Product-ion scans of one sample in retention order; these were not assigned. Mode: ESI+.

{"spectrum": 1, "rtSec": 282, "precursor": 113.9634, "mz_values": [113.9652, 90.9471, 80.1102, 91.0136, 100.9481, 91.0043], "intensity_values": [100, 20, 12, 12, 9, 7]}

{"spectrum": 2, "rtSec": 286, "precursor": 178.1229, "mz_values": [178.1209, 119.0473, 157.0496, 116.9861, 159.0581, 143.0841, 136.9259, 166.0911, 161.0413], "intensity_values": [100, 20, 10, 7, 6, 5, 5, 4, 3]}

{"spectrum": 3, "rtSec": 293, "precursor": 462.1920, "mz_values": [462.1898, 84.0437, 233.0523, 342.1631, 369.1314, 110.0697, 351.2055, 431.9009, 319.1160, 446.4689, 129.0650, 86.0981, 156.1093, 243.9534, 158.0945, 166.9801, 232.0529, 243.0012, 452.2148, 349.1533, 443.1955, 452.1626, 356.9532, 385.9589, 391.4433, 145.0583, 170.0290, 333.1285], "intensity_values": [100, 21, 19, 15, 14, 13, 13, 13, 12, 12, 12, 11, 11, 11, 11, 11, 11, 11, 11, 10, 10, 10, 10, 10, 10, 9, 9, 9]}

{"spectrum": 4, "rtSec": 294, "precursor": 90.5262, "mz_values": [87.0046, 88.0241, 79.0169, 77.9974, 86.8654, 88.0078, 87.0924], "intensity_values": [100, 31, 12, 10, 8, 8, 6]}

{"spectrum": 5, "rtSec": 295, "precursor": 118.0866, "mz_values": [118.0899, 85.9344], "intensity_values": [100, 8]}

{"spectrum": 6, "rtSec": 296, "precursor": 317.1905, "mz_values": [317.1902, 300.1673, 254.1585, 196.1668, 277.0989, 149.0605, 129.0765, 272.1677, 197.0190, 270.1001, 196.9497, 168.0739, 178.1622, 76.0217, 214.1992, 261.9350, 159.1165, 206.9975, 264.7628, 269.2530, 83.0468, 175.0763, 300.0933, 97.0114, 197.1832, 226.9727, 129.1239, 131.0894], "intensity_values": [100, 22, 18, 17, 12, 12, 11, 10, 10, 9, 9, 8, 8, 7, 7, 7, 7, 7, 7, 6, 6, 6, 6, 6, 6, 6, 6, 6]}

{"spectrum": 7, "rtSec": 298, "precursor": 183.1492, "mz_values": [183.1509, 156.1358, 141.9593, 157.1415, 159.9730, 144.0222, 101.9494, 161.0800, 111.9843, 113.9631, 166.9949, 149.0123, 168.9807, 100.9906, 142.9551, 157.0563, 105.0314, 84.9614, 179.1027, 125.0120, 179.0030, 160.9924, 136.9311, 158.9604, 98.9765, 160.9672], "intensity_values": [100, 50, 31, 10, 8, 6, 5, 5, 5, 5, 5, 5, 5, 4, 4, 4, 4, 4, 4, 4, 4, 3, 3, 3, 3, 2]}

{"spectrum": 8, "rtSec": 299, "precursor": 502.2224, "mz_values": [308.0905, 130.0541, 177.1278, 233.0656, 131.0849, 143.0276, 162.0231, 213.0322, 484.2095, 443.0822, 179.0486, 205.7830, 297.1726, 369.9014, 105.0745, 210.9865, 279.0881, 129.1069, 356.9737, 400.0786, 169.0925, 224.1077, 257.0323, 308.9472, 80.0571, 384.2557, 481.1888, 499.2997], "intensity_values": [100, 28, 20, 19, 17, 17, 16, 16, 16, 15, 14, 14, 14, 14, 13, 13, 13, 12, 12, 12, 12, 12, 12, 12, 12, 12, 12, 12]}

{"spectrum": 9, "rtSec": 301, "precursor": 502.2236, "mz_values": [308.0932, 179.0491, 130.0488, 77.0220, 107.0856, 233.0592, 322.1166, 116.0142, 219.1566, 177.1327, 282.1624, 93.0505, 456.2822, 159.1211, 252.1552, 502.2268, 135.0014, 162.0233, 360.0059, 144.0118, 380.9113, 244.1704, 423.6827, 233.1694, 117.0154, 329.1987, 425.2800, 482.1458], "intensity_values": [100, 29, 12, 12, 12, 11, 11, 11, 11, 10, 10, 10, 10, 9, 9, 9, 9, 9, 9, 8, 8, 8, 8, 8, 8, 8, 8, 8]}

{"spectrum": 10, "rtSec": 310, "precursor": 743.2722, "mz_values": [418.1761, 743.2668, 436.1871, 299.1404, 261.1075, 189.0320, 358.1557, 431.6727, 419.1852, 453.6971, 732.7789, 437.1960, 640.3372, 726.2615, 249.1246, 443.1912, 724.9363, 295.1883, 739.7422, 300.1472, 391.1331, 648.3142, 174.0399, 344.1341, 492.0925, 501.1006, 557.3176, 167.0818], "intensity_values": [100, 68, 34, 34, 20, 17, 16, 16, 15, 14, 14, 14, 14, 13, 13, 13, 13, 12, 12, 12, 12, 12, 12, 12, 12, 12, 12, 11]}

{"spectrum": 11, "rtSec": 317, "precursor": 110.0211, "mz_values": [99.9489, 87.0066, 99.0116, 96.0073, 99.9092, 98.0089, 90.9477, 108.0188, 77.9997, 98.9871], "intensity_values": [100, 90, 90, 65, 63, 55, 52, 48, 45, 27]}

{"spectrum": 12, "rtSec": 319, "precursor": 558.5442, "mz_values": [526.5283, 526.7820, 136.0755, 527.0309, 129.0666, 86.0973, 540.2389, 115.0883, 558.5403, 393.7063, 226.1209, 527.3110, 143.1176, 277.1219, 308.1039, 287.1395, 231.1252, 271.1047, 526.9512, 530.7004, 300.1164, 336.7199, 485.8024, 496.1809, 556.3447, 168.0726, 438.4607, 518.7096], "intensity_values": [100, 55, 37, 25, 20, 17, 16, 15, 13, 12, 11, 11, 10, 10, 10, 10, 10, 9, 8, 8, 8, 8, 8, 8, 8, 7, 7, 7]}

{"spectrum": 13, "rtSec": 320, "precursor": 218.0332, "mz_values": [177.0087, 195.0041, 98.9739, 215.0597, 192.9987, 77.0062, 99.0790, 120.9550, 140.0026, 133.0004, 179.0521, 133.9132, 187.1054, 200.9910, 192.0343, 152.9506, 176.9684, 199.0399], "intensity_values": [100, 89, 50, 45, 42, 39, 39, 39, 39, 37, 37, 34, 34, 33, 32, 25, 25, 20]}

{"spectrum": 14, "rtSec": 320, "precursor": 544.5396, "mz_values": [544.5443, 498.4901, 271.1075, 509.9954, 120.0828, 136.0736, 526.5073, 231.1240, 507.5125, 86.0961, 498.9965, 386.8831, 371.1271, 381.9962, 451.4983, 525.9990, 516.2238, 230.9430, 420.0001, 283.1551, 282.1862, 293.9691, 424.1781, 537.2664, 511.2719, 131.0065, 319.1492, 434.0312], "intensity_values": [100, 62, 40, 38, 34, 32, 30, 28, 28, 24, 21, 21, 18, 17, 17, 17, 15, 15, 15, 14, 14, 14, 14, 14, 13, 13, 13, 13]}

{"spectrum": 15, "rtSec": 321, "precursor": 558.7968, "mz_values": [526.7867, 558.7951, 231.1271, 526.5312, 527.2711, 370.1663, 478.9380, 527.0264, 110.0694, 540.2333, 308.1022, 164.0520, 119.0487, 179.0435, 458.5611, 370.6795, 510.0618, 276.8460, 255.1449, 249.1155, 115.0858, 337.1656, 398.0332, 452.2379, 476.4287, 513.2834, 132.0788, 136.9815], "intensity_values": [100, 66, 41, 41, 30, 27, 26, 24, 23, 21, 19, 19, 18, 18, 18, 16, 16, 16, 15, 15, 14, 14, 14, 14, 14, 14, 14, 14]}

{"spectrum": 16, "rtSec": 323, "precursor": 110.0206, "mz_values": [96.0085, 87.0039, 99.0115, 86.0067, 77.9982, 98.0128, 82.0228, 82.9952, 89.0087], "intensity_values": [100, 99, 62, 53, 46, 36, 35, 25, 22]}

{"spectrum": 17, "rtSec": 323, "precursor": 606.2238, "mz_values": [299.1399, 606.2199, 300.1433, 120.0809, 308.0903, 301.1417, 224.1024, 239.1167, 546.2683, 604.4525, 297.1260, 245.0560, 299.0467, 392.0423, 137.0788, 578.7878, 603.5482, 339.1986, 136.0668, 271.1530, 408.7050, 439.1955, 497.0597, 545.9743, 573.2189, 130.0645, 604.2878, 130.0485], "intensity_values": [100, 20, 14, 11, 9, 6, 5, 5, 4, 4, 3, 3, 3, 3, 3, 3, 3, 3, 3, 3, 3, 3, 2, 2, 2, 2, 2, 2]}

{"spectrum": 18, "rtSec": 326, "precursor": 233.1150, "mz_values": [233.1149, 225.0732, 217.1047, 207.9486, 213.0371, 228.9966, 101.0620, 174.9506, 189.0111, 212.0654, 227.9613, 201.0406, 186.9615, 209.0473, 151.1520], "intensity_values": [100, 13, 13, 9, 9, 8, 7, 7, 7, 7, 6, 5, 5, 5, 4]}

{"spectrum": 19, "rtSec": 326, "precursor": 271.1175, "mz_values": [271.1149, 114.9233, 230.0444, 219.0408, 200.8877, 98.9763, 140.0679, 117.0721, 161.1006, 142.0533, 211.1310, 87.0977, 223.2530], "intensity_values": [100, 17, 16, 15, 13, 11, 11, 10, 10, 9, 7, 6, 5]}

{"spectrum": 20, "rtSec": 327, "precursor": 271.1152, "mz_values": [271.1136, 255.1122, 256.0944, 233.0101, 172.0735, 236.9889, 198.0807, 203.0173, 246.9446, 157.0204, 133.1011, 269.1898, 255.0624, 242.8801], "intensity_values": [100, 11, 10, 9, 8, 8, 7, 7, 7, 7, 7, 6, 6, 4]}

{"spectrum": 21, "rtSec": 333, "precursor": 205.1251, "mz_values": [205.1286, 187.1135, 165.9686, 127.0403, 145.1027, 163.1133, 185.0668, 162.0069, 163.9718, 184.0518, 84.0430, 121.9679, 179.0206, 127.0981, 173.0374, 190.1240, 181.1250, 182.0428, 189.1100, 159.1195, 119.0038, 122.0842, 152.9922, 186.0522, 145.0061], "intensity_values": [100, 33, 15, 15, 14, 14, 14, 13, 12, 10, 10, 10, 10, 10, 10, 10, 9, 9, 9, 9, 8, 7, 7, 6, 5]}

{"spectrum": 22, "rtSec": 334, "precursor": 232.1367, "mz_values": [232.1376, 215.1106, 87.0263, 209.0334, 216.1207, 143.9902, 94.0724, 146.0217, 204.0094, 116.0541, 191.9714, 101.0401, 169.1054, 213.1685, 134.0262, 167.1610, 173.1158, 180.9753, 220.1061, 177.0205, 189.8792, 205.0084, 128.1444, 181.1010, 218.8152, 172.0990, 99.0372], "intensity_values": [100, 6, 5, 5, 5, 5, 5, 5, 5, 4, 4, 4, 4, 4, 4, 4, 4, 4, 4, 3, 3, 3, 3, 3, 3, 3, 3]}

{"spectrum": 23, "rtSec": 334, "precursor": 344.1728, "mz_values": [136.0614, 344.1707, 209.1159, 139.0405, 250.9547, 279.0022, 317.7726, 322.0227, 238.9545, 289.1902, 265.9517, 320.9854, 115.0748, 129.0728, 320.9188, 107.0839, 210.1163, 342.2507, 227.0359, 298.1439, 185.0936, 288.0157, 315.1077, 308.1909, 305.1993, 260.0921, 325.0972, 327.1772], "intensity_values": [100, 22, 18, 12, 11, 10, 8, 8, 7, 7, 7, 7, 7, 7, 7, 6, 6, 6, 6, 6, 6, 6, 6, 6, 5, 5, 5, 5]}

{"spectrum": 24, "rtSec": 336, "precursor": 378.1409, "mz_values": [378.1426, 130.0459, 268.0238, 376.2109, 371.9223, 211.0705, 286.1031, 187.9799, 132.0103, 228.8826, 244.9685, 84.0462, 180.0612, 337.2192, 78.0431, 196.0440, 349.1237, 165.9621, 317.0663, 158.0289, 247.1145, 303.0982, 328.2234, 255.0996, 319.0284, 155.0547, 231.0722, 342.1490], "intensity_values": [100, 24, 12, 12, 12, 10, 10, 9, 9, 8, 8, 8, 8, 8, 7, 7, 7, 7, 7, 6, 6, 6, 6, 6, 6, 6, 6, 6]}

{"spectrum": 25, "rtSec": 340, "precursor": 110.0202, "mz_values": [86.0054, 96.0094, 86.9999, 99.9458, 90.0069, 99.0224], "intensity_values": [100, 95, 66, 47, 46, 37]}

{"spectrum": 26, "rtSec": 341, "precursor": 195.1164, "mz_values": [195.1152, 135.0448, 173.9840, 153.0671, 139.0518, 149.0197, 89.0618, 135.1212, 159.0177, 121.0391, 117.0723, 89.0480, 155.9725, 174.1987, 136.0449, 176.9610, 181.0159, 83.9286, 177.0253, 131.0010, 151.0815, 134.9754, 165.9798, 150.9664, 171.9543], "intensity_values": [100, 44, 17, 14, 12, 11, 11, 11, 10, 9, 8, 8, 8, 8, 8, 7, 7, 7, 7, 7, 7, 5, 5, 5, 4]}

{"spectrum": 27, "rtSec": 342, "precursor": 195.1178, "mz_values": [135.0450, 193.0203, 153.0698, 177.0287, 155.9767, 152.0415, 154.9734, 109.9846, 177.0924, 136.0451, 158.0148, 116.9842, 120.0781, 142.9764, 170.9621, 132.9591, 139.0537, 150.9632, 153.9789, 177.1158, 155.0797, 172.9742], "intensity_values": [100, 64, 63, 57, 49, 43, 40, 35, 35, 34, 31, 29, 27, 27, 27, 26, 24, 22, 21, 20, 19, 19]}

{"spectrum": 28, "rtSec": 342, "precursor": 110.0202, "mz_values": [98.0139, 87.0021, 99.0135, 78.0004, 90.0086, 82.9978, 96.0103, 86.0007], "intensity_values": [100, 99, 81, 63, 63, 51, 43, 36]}

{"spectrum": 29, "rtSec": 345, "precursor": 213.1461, "mz_values": [213.1474, 195.1198, 191.9725, 182.0592, 155.0166, 198.0007, 99.9893, 174.9808, 131.9281, 170.9494, 184.9979, 203.0260, 98.9875, 189.0043], "intensity_values": [100, 15, 14, 12, 11, 9, 9, 8, 7, 7, 7, 7, 6, 6]}

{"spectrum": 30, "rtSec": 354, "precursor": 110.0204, "mz_values": [87.0034, 99.0132, 78.0013, 95.0129, 82.9967, 98.0225, 99.0770], "intensity_values": [100, 78, 62, 60, 32, 23, 13]}

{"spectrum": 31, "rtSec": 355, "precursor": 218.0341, "mz_values": [158.0112, 194.9855, 130.0634, 145.1017, 193.0182, 195.0419, 98.9765, 218.0373, 91.0518, 131.9755, 116.9860], "intensity_values": [100, 82, 76, 74, 71, 71, 61, 61, 58, 55, 53]}

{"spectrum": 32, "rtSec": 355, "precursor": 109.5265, "mz_values": [87.0049, 77.9991, 96.0069, 99.0125], "intensity_values": [100, 87, 79, 20]}

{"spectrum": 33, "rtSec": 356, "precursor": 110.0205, "mz_values": [87.0048, 99.0124, 78.0008, 96.0094, 97.0114, 82.9969], "intensity_values": [100, 65, 59, 44, 29, 25]}

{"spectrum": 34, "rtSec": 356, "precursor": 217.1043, "mz_values": [217.1051, 177.0067, 140.0029, 105.0337, 193.0675, 192.9830, 193.0010, 138.9792, 158.0464, 198.1831, 212.9943, 133.9245, 121.9913, 156.0806, 194.9914, 152.9747, 117.0678, 159.0115, 163.0055, 208.9747, 98.9750, 205.0456, 146.0401, 174.9712], "intensity_values": [100, 25, 15, 12, 11, 9, 9, 8, 8, 8, 8, 8, 8, 8, 8, 7, 7, 7, 7, 6, 6, 6, 5, 4]}

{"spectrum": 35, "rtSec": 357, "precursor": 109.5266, "mz_values": [87.0046, 78.0008, 97.0100, 106.0136, 95.0062, 99.0117], "intensity_values": [100, 88, 53, 43, 36, 33]}

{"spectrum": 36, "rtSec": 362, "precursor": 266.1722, "mz_values": [266.1693, 183.0246, 131.0056, 205.1277, 215.1001, 245.0763, 181.0394, 199.0699, 123.0788, 148.0672, 182.9995, 215.1738, 227.1750, 177.0051, 196.9738, 225.0742, 244.9367], "intensity_values": [100, 14, 13, 13, 13, 12, 12, 11, 11, 11, 10, 10, 10, 9, 8, 7, 7]}

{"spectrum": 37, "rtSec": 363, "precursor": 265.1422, "mz_values": [265.1444, 84.0294, 243.0448, 252.0059, 229.0747, 138.0267, 238.0375, 175.9753, 242.9937, 146.9042, 248.1142, 137.9866], "intensity_values": [100, 15, 13, 13, 11, 11, 10, 8, 8, 6, 6, 4]}

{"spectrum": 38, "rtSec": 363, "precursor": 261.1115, "mz_values": [261.1096, 225.1492, 195.0170, 177.0054, 214.1222, 116.0623, 237.0264, 214.2136, 130.0819, 236.9562, 223.0608, 178.0111, 173.0537, 139.0700, 237.0482, 211.0703, 153.1353, 97.8783, 256.1148, 159.0066], "intensity_values": [100, 17, 16, 16, 11, 11, 10, 9, 8, 8, 8, 7, 6, 6, 6, 5, 5, 4, 4, 4]}

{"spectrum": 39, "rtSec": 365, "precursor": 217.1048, "mz_values": [217.1034, 200.1003, 202.0636, 148.9888, 155.9601, 134.0097, 161.1025, 174.9831, 145.0986, 158.0162, 169.9470, 192.9759, 175.9768, 177.9331], "intensity_values": [100, 13, 13, 12, 12, 11, 11, 11, 10, 9, 7, 6, 6, 5]}

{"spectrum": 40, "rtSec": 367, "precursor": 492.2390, "mz_values": [492.2446, 363.1981, 260.1729, 364.1962, 234.0458, 216.0338, 144.0126, 373.0385, 130.0352, 307.1722, 113.0054, 148.0429, 488.2990, 214.9810, 417.2010, 409.9401, 410.4832, 136.0588, 326.1068, 365.2061, 418.1957, 116.0162, 381.0502, 429.2160, 154.9490, 225.0277, 330.9263, 411.9276], "intensity_values": [100, 58, 44, 40, 37, 33, 15, 15, 14, 14, 12, 12, 12, 11, 11, 11, 11, 11, 11, 11, 10, 10, 10, 10, 9, 9, 9, 9]}

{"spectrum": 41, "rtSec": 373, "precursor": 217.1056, "mz_values": [217.1043, 98.9778, 133.9269, 159.0066, 189.0510, 195.0054, 137.0967, 158.9881, 173.9824, 134.9688, 173.1024, 132.9710, 136.9691, 91.0542, 149.0195, 152.9740, 212.9947, 178.0354, 200.0425, 155.9761], "intensity_values": [100, 20, 13, 10, 10, 9, 9, 9, 9, 9, 8, 8, 8, 7, 7, 7, 7, 6, 6, 6]}

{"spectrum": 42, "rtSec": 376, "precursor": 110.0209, "mz_values": [87.0037, 99.0125, 90.0068, 96.0097, 97.0303, 100.9562], "intensity_values": [100, 37, 21, 20, 17, 12]}

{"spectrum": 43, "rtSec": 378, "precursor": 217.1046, "mz_values": [217.1043, 133.9290, 165.0049, 175.9107, 207.0100, 98.9901, 98.0686, 172.9779, 193.9124, 135.0033, 174.0157, 180.0891, 200.0803, 200.9767, 105.0305, 145.0060, 199.1335, 200.0470, 150.9521], "intensity_values": [100, 17, 14, 12, 12, 12, 12, 11, 10, 10, 10, 9, 9, 9, 9, 9, 9, 8, 6]}

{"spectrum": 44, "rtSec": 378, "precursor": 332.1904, "mz_values": [332.1870, 132.0099, 154.1196, 93.0711, 212.1114, 125.0425, 258.1198, 213.1133, 297.0556, 141.9525, 142.0838, 235.0539, 291.0041, 223.0040, 270.9403, 308.8793, 124.1143, 155.1259, 246.9929, 286.1894, 292.0583, 199.0360, 259.0662, 184.0645, 267.0420, 220.9194, 160.9935, 98.0187], "intensity_values": [100, 24, 16, 15, 15, 14, 11, 11, 10, 10, 9, 9, 9, 9, 9, 9, 8, 8, 8, 8, 8, 8, 8, 7, 7, 7, 7, 7]}

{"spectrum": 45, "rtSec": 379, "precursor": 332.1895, "mz_values": [332.1885, 132.0091, 258.1156, 228.1937, 195.0828, 286.1846, 141.0715, 169.0701, 309.9405, 97.0100, 204.8479, 272.0684, 245.1131, 298.9195, 123.0594, 162.9933, 268.1062, 277.2198, 181.1254, 289.0870, 120.0865, 188.9619, 252.8452, 315.2592, 98.9837, 118.9485, 153.0931, 155.1086], "intensity_values": [100, 10, 10, 8, 8, 7, 7, 5, 5, 4, 4, 4, 3, 3, 3, 3, 3, 3, 3, 3, 3, 3, 3, 3, 3, 3, 3, 3]}

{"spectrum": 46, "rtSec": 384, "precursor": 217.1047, "mz_values": [217.1054, 79.0198, 135.9323, 193.0372, 176.9744, 174.9837, 93.0709, 193.0033, 152.9728, 133.9276, 205.9838, 195.9634, 98.9779, 109.0982, 204.8623, 206.1143], "intensity_values": [100, 23, 16, 14, 13, 12, 11, 11, 10, 10, 10, 9, 8, 8, 8, 6]}

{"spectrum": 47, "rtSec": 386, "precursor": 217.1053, "mz_values": [217.1026, 174.9921, 193.0110, 122.9582, 176.0843, 158.0133, 116.9835, 192.9792, 175.0846, 170.9841, 80.9464, 194.0030, 116.1056, 157.0604, 176.9655, 177.0193], "intensity_values": [100, 22, 15, 11, 11, 10, 10, 10, 9, 8, 8, 8, 6, 5, 5, 5]}

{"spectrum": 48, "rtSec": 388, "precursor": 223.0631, "mz_values": [223.0635, 207.0280, 209.0132, 163.1463, 212.1073, 141.9566, 126.9661, 158.0136, 199.0354, 176.0257, 190.9536, 81.0709, 120.9524, 176.9808, 191.0060, 163.0035, 149.0244, 165.0547, 182.9877, 200.0301, 177.9599, 178.1223, 181.9830, 199.0173, 143.0429, 149.0568, 179.0377, 199.9986], "intensity_values": [100, 29, 17, 14, 12, 11, 10, 10, 10, 10, 10, 9, 9, 8, 8, 8, 7, 7, 7, 7, 7, 7, 7, 6, 6, 6, 6, 6]}

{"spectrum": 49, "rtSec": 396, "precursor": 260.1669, "mz_values": [260.1681, 214.1600, 156.1727, 172.9827, 226.0473, 173.0188, 132.9722, 195.0061, 219.0019, 246.9976, 204.1565, 213.9886, 258.2882, 142.0631, 200.9822, 210.0742, 177.1161, 243.1347, 218.0078, 235.8700, 240.2661, 230.9969, 189.0542, 216.1515], "intensity_values": [100, 50, 26, 25, 19, 18, 16, 16, 16, 15, 15, 14, 12, 11, 11, 11, 11, 11, 9, 9, 9, 8, 7, 7]}

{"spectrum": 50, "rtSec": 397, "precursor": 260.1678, "mz_values": [260.1675, 243.1384, 257.9958, 156.1712, 177.0150, 130.9994, 194.0361, 116.9877, 88.0384, 155.1018, 155.0423, 186.9229, 111.1182, 195.0179, 186.9497, 215.1764, 219.0300, 152.0031, 212.9264, 219.1136, 243.0965, 174.9928, 214.1588, 214.2173, 241.1971, 98.1039, 218.9558, 219.9825], "intensity_values": [100, 28, 23, 20, 17, 14, 14, 13, 12, 12, 11, 10, 10, 10, 10, 9, 9, 9, 9, 9, 9, 8, 8, 8, 8, 8, 8, 8]}

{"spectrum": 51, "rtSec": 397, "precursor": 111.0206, "mz_values": [87.0037, 96.0091, 88.0047, 78.0034, 77.9896, 97.0088, 78.9999, 109.0178, 100.0277, 82.9978], "intensity_values": [100, 27, 22, 20, 15, 14, 14, 12, 12, 11]}

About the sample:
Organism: Mus musculus
Acquired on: maXis
Health: autism spectrum disorder model
Study: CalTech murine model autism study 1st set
